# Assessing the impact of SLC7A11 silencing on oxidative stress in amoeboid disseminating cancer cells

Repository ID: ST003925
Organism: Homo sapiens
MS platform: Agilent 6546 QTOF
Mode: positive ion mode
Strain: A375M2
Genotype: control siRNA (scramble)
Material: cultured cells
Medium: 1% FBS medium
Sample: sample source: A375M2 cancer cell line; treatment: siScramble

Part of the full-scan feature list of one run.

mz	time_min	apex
428.228	10.79	1.4e4
396.891	10.81	7.1e3
824.713	10.81	4.9e3
396.098	10.84	5.5e3
260.184	10.86	1.1e4
265.103	10.86	9.4e3
396.103	10.86	6.0e3
328.112	10.86	4.6e3
450.241	10.88	1.2e4
196.916	10.89	1.2e4
315.093	10.93	7.1e3
209.091	10.94	1.4e4
921.698	10.94	7.5e3
992.443	10.94	6.1e3
1075.154	10.94	5.0e3
701.489	10.96	2.3e4
301.111	10.96	1.6e4
574.281	10.96	1.3e4
101.070	10.96	1.2e4
992.524	10.96	7.4e3
921.842	10.96	7.4e3
921.622	10.96	6.9e3
921.766	10.96	6.5e3
962.724	10.96	5.3e3
144.064	10.98	8.8e3
919.952	10.98	8.3e3
920.004	10.98	7.4e3
1023.454	10.98	6.4e3
396.894	10.98	6.1e3
1015.228	10.98	5.5e3
921.555	10.99	7.1e3
1022.337	10.99	6.8e3
1082.363	10.99	6.4e3
1022.395	10.99	6.2e3
1103.878	10.99	5.1e3
920.058	11.01	1.0e4
920.101	11.01	8.0e3
968.429	11.01	7.8e3
968.591	11.01	7.8e3
968.315	11.01	7.7e3
968.633	11.01	7.3e3
1023.502	11.01	6.8e3
1008.478	11.01	5.5e3
683.230	11.01	5.0e3
348.114	11.03	2.4e4
968.368	11.03	7.2e3
992.601	11.03	5.4e3
1022.412	11.03	5.2e3
968.745	11.04	7.9e3
919.909	11.04	7.2e3
983.287	11.04	5.6e3
1034.272	11.04	5.6e3
1022.115	11.06	7.7e3
1022.061	11.06	6.5e3
975.008	11.08	9.5e3
974.953	11.08	7.3e3
1024.668	11.08	5.9e3
1029.391	11.08	5.5e3
824.712	11.08	5.2e3
1029.009	11.08	5.1e3
1022.510	11.10	5.5e3
1029.119	11.11	6.2e3
972.486	11.11	5.8e3
922.204	11.11	5.0e3
975.360	11.11	4.7e3
975.158	11.13	7.0e3
928.606	11.13	6.4e3
926.410	11.13	6.1e3
1024.507	11.13	6.0e3
1029.356	11.13	5.6e3
926.204	11.13	5.3e3
1028.673	11.13	5.3e3
922.155	11.13	4.9e3
1029.136	11.13	4.8e3
975.311	11.15	6.4e3
1038.386	11.15	6.2e3
109.942	11.15	5.7e3
1110.987	11.16	6.7e3
1111.128	11.16	5.9e3
1022.650	11.16	4.8e3
978.690	11.18	6.3e3
1024.558	11.20	6.3e3
1152.504	11.21	6.2e3
970.844	11.21	6.0e3
1029.498	11.21	4.8e3
1024.611	11.23	5.6e3
1022.661	11.23	4.5e3
1024.289	11.25	6.0e3
271.149	11.25	5.1e3
103.955	11.26	5.3e3
120.080	11.28	5.7e3
1035.396	11.28	5.5e3
396.888	11.28	5.3e3
977.378	11.28	5.0e3
196.915	11.30	1.1e4
977.430	11.30	5.6e3
353.113	11.31	1.3e4
386.129	11.33	1.2e4
1022.635	11.33	4.9e3
360.199	11.36	1.3e4
